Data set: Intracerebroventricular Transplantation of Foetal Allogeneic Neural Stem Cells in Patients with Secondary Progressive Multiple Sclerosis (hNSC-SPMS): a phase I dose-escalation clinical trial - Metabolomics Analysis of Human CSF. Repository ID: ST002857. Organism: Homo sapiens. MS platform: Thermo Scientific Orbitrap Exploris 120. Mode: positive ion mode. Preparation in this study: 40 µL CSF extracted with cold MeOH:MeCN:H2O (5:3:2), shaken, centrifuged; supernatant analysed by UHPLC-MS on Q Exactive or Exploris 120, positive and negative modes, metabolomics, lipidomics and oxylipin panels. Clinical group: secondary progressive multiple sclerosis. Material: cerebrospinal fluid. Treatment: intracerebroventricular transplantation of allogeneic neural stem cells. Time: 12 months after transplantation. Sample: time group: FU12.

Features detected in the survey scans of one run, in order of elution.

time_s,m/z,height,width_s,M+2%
230,484.2691,1.3e5,3,-
230,160.9644,1.1e5,4,-
230,172.0056,6.4e5,4,-
230,105.0164,6.0e5,3,-
230,200.9957,5.1e5,5,-
230,296.5384,4.9e5,1,-
230,107.0200,4.2e5,3,-
230,407.8197,3.8e5,3,-
230,259.0286,3.5e5,4,-
230,122.9639,3.4e5,5,-
230,125.9643,3.3e5,5,-
230,172.9775,3.3e5,5,-
230,161.4944,3.1e5,3,-
230,239.2370,2.8e5,6,-
230,95.0034,2.7e5,1,-
230,127.9722,2.4e5,4,-
230,175.4802,2.1e5,3,-
230,456.1680,2.0e5,5,-
230,69.4952,1.8e5,2,-
230,591.0691,1.5e5,2,-
230,279.9002,1.5e5,3,-
230,259.8941,1.3e5,3,-
230,221.9940,1.2e5,6,-
230,197.0007,1.1e5,2,-
230,97.9689,5.3e5,2,-
230,139.0410,4.3e5,4,-
230,168.9987,4.0e5,3,-
230,181.9960,3.8e5,4,-
230,131.0218,3.4e5,4,-
230,246.8624,3.3e5,3,-
230,140.9513,3.0e5,3,-
230,150.9958,2.8e5,6,-
230,630.1930,2.6e5,6,-
230,300.9207,2.6e5,3,-
230,251.9346,2.3e5,4,-
230,169.0060,2.2e5,5,-
230,420.2898,1.6e5,2,-
230,360.3190,1.3e5,8,-
230,667.1770,2.7e5,17,-
230,117.0244,2.4e5,3,-
230,129.9791,2.3e5,6,-
230,125.5357,2.2e5,5,-
230,96.0110,2.1e5,4,-
230,119.0262,1.8e5,5,-
230,190.0713,1.6e5,15,-
230,522.1362,1.5e5,9,-
230,708.1697,1.3e5,2,-
231,119.0295,6.1e5,3,-
231,189.4891,1.4e5,4,-
231,108.0231,6.5e5,4,-
231,125.5296,4.6e5,5,-
231,137.0375,3.9e5,3,-
231,200.9724,3.3e5,8,-
231,166.9907,2.6e5,5,-
231,113.0295,2.0e5,4,-
231,300.5553,1.6e5,5,-
231,99.0101,3.1e5,4,-
231,247.4678,2.3e5,4,-
231,249.9390,2.2e5,4,-
231,595.1559,2.0e5,22,-
231,133.0328,1.9e5,2,-
231,297.0370,1.4e5,5,-
231,138.9801,1.3e5,2,-
231,160.0056,1.3e5,4,-
231,142.9670,9.2e4,2,-
231,173.0301,4.8e5,10,-
231,132.0037,3.4e5,9,-
231,141.9950,1.8e5,5,-
231,191.0012,1.8e5,5,-
231,83.5359,1.7e5,4,-
231,155.9747,1.5e5,5,-
231,327.2531,1.4e5,3,-
231,611.1686,1.3e5,8,-
231,162.9847,9.8e4,2,-
232,132.0353,2.4e5,3,-
232,448.1168,1.3e5,18,-
232,119.5174,1.2e5,2,-
232,338.3419,1.1e5,14,-
232,110.0339,9.0e4,2,-
232,69.9936,8.9e4,1,-
232,138.4801,3.6e5,4,-
233,70.0126,1.6e5,6,-
233,668.1777,1.6e5,9,-
233,165.9941,1.2e5,5,-
233,193.9891,2.2e5,5,-
233,786.9259,2.0e5,2,-
233,891.4472,4.1e5,2,-
233,890.3118,2.6e5,2,-
233,890.5801,2.4e5,2,-
233,891.3132,2.4e5,4,-
233,575.1056,1.7e5,15,-
233,101.0116,9.5e4,2,-
234,891.5803,3.5e5,2,-
234,318.8867,3.0e5,5,-
234,150.0142,3.0e5,15,-
234,594.1584,2.6e5,23,-
234,835.9186,2.6e5,6,-
234,213.9829,1.7e5,4,-
234,174.9534,4.7e5,3,-
234,834.9820,3.0e5,3,-
234,955.0480,2.8e5,2,-
234,955.3348,2.6e5,4,-
234,131.9299,2.3e5,2,-
234,891.3795,2.3e5,3,-
234,954.0491,2.2e5,2,-
234,954.9054,2.0e5,4,-
234,890.7146,1.8e5,2,-
234,320.8835,1.5e5,2,-
234,170.9610,1.4e5,2,-
234,277.8602,1.0e5,3,-
234,955.2642,2.9e5,2,-
234,954.9768,2.6e5,4,-
234,835.1065,2.1e5,2,-
234,954.1201,2.0e5,2,-
234,954.1938,1.6e5,2,-
234,954.3349,1.2e5,4,-
234,835.7945,3.1e5,3,-
234,835.8573,3.0e5,3,-
234,834.8564,2.8e5,2,-
234,835.7313,2.5e5,1,-
234,890.4463,1.9e5,2,-
234,891.9804,1.7e5,2,-
234,786.6882,1.6e5,4,-
234,836.1694,1.4e5,2,-
234,132.1020,8.3e4,2,-
235,156.9906,7.0e5,8,-
235,891.6471,3.4e5,4,-
235,955.1925,3.1e5,5,-
235,834.9195,2.6e5,2,-
235,953.9767,2.4e5,3,-
235,890.6475,2.2e5,4,-
235,785.8080,1.3e5,3,-
235,885.6431,1.1e5,5,-
235,835.0448,3.7e5,2,-
235,891.7798,3.3e5,1,-
235,890.5134,2.5e5,5,-
235,786.9818,2.2e5,2,-
235,890.3800,1.7e5,4,-
235,787.0425,1.5e5,4,-
235,955.4062,2.4e5,3,-
235,953.8341,2.2e5,5,-
235,835.9818,1.9e5,5,-
235,890.1117,1.2e5,2,-
235,282.9104,3.0e5,5,-
235,836.1064,2.5e5,2,-
235,834.7930,1.7e5,3,-
235,742.3731,1.4e5,3,-
236,891.5129,3.8e5,2,-
236,157.9738,6.9e4,4,-
236,785.9839,1.3e5,2,-
236,786.6294,1.3e5,2,-
236,702.2141,9.3e4,28,-
236,955.1210,5.0e5,2,-
236,884.4453,1.1e5,2,-
236,99.5142,8.3e4,5,-
237,835.0442,4.1e5,2,-
237,890.4452,1.4e5,1,-
237,743.0392,1.2e5,5,-
237,649.1247,8.3e4,6,-
237,535.1705,8.2e4,14,-
237,241.8838,7.9e4,3,-
237,110.0089,7.7e4,7,-
237,92.5036,7.2e4,2,-
237,835.2309,1.7e5,2,-
237,835.1062,1.4e5,4,-
237,261.4652,7.9e4,4,-
237,271.9165,5.7e4,7,-
237,786.8649,2.0e5,3,-
237,890.7127,1.5e5,4,-
237,199.0294,1.2e5,15,-
237,373.1046,1.0e5,37,-
237,536.1657,9.4e4,14,-
237,123.9645,9.2e4,6,-
237,955.5488,6.4e4,1,-
238,742.1494,1.0e5,1,-
238,576.1063,5.4e4,10,-
238,786.8068,2.0e5,3,-
238,836.1096,1.6e5,2,-
238,955.4770,9.5e4,2,-
238,539.1467,7.4e4,9,-
238,120.0254,7.1e4,5,-
238,954.1909,1.2e5,2,-
238,785.8663,1.1e5,2,-
238,834.7955,7.7e4,3,-
238,786.9254,5.8e4,1,-
239,102.0096,1.1e5,14,-
239,836.1694,8.6e4,5,-
239,954.2641,6.6e4,3,-
239,133.9747,6.4e4,8,-
239,247.9433,6.0e4,5,-
239,91.0087,5.8e4,6,-
239,537.1668,5.2e4,7,-
239,556.1728,1.8e5,42,-
239,953.9062,1.1e5,2,-
239,833.2309,8.4e4,2,-
239,107.5175,5.4e4,3,-
239,891.4476,2.1e5,3,-
239,165.9942,5.5e4,1,-
240,113.5175,1.9e5,14,-
240,785.9244,1.1e5,2,-
240,501.0869,7.7e4,10,-
240,890.7787,6.2e4,2,-
240,94.0034,8.9e4,11,-
240,235.2057,6.1e4,2,-
240,890.6460,1.0e5,2,-
240,411.0938,9.3e4,24,-
240,557.1733,6.9e4,21,-
240,954.9051,5.6e4,2,-
240,954.3338,5.5e4,5,-
240,142.9620,5.2e4,5,-
241,953.7623,7.1e4,2,-
241,158.1539,5.2e4,2,-
241,110.5416,1.0e5,5,-
241,954.1200,9.2e4,4,-
241,891.2451,6.7e4,4,-
241,131.0221,5.8e4,3,-
241,118.0500,5.3e4,2,-
241,145.0353,2.5e5,28,-
241,114.5166,8.5e4,8,-
241,786.6293,7.5e4,2,-
241,103.0087,5.4e4,11,-
242,117.5301,5.1e4,4,-
243,196.9936,6.5e4,6,-
243,118.5278,6.0e5,9,-
243,304.8915,5.4e4,13,-
244,93.0042,1.8e5,15,-
244,82.0223,5.2e4,5,-
244,147.9705,6.2e4,10,-
245,112.5197,1.6e5,2,-
246,112.5195,1.5e5,2,-
246,110.0087,6.2e4,4,-
247,217.9985,5.1e4,15,-
249,112.5197,1.3e5,1,-
249,189.9798,6.1e4,7,-
250,173.9886,6.9e4,15,-
250,112.5197,1.4e5,3,-
250,197.9925,5.8e4,15,-
251,227.9828,9.5e4,24,-
251,114.0171,6.9e4,5,-
253,112.5197,1.1e5,1,-
254,112.5198,9.4e4,9,-
255,116.9621,5.4e4,33,-
258,91.0276,7.3e4,15,-
262,112.5198,6.4e4,7,-
270,99.0139,2.4e5,3,-
270,112.5197,5.9e4,3,-
271,110.5219,1.4e5,7,-
273,99.0138,2.4e5,2,-
275,90.0085,1.3e5,2,-
275,99.0139,2.3e5,3,-
277,90.0085,1.0e5,2,-
280,99.0139,2.4e5,5,-
281,90.0085,1.1e5,3,-
281,90.0085,1.0e5,4,-
281,111.0393,5.5e4,3,-
282,373.1045,7.3e4,17,-
283,99.0139,2.1e5,4,-
286,90.0085,1.1e5,2,-
286,110.5218,7.3e4,3,-
290,90.0084,7.7e4,2,-
291,99.0139,2.2e5,11,-
291,90.0085,8.4e4,1,-
293,373.1045,6.6e4,4,-
294,110.5218,5.8e4,1,-
297,283.3704,7.4e4,2,-
298,110.5219,5.0e4,5,-
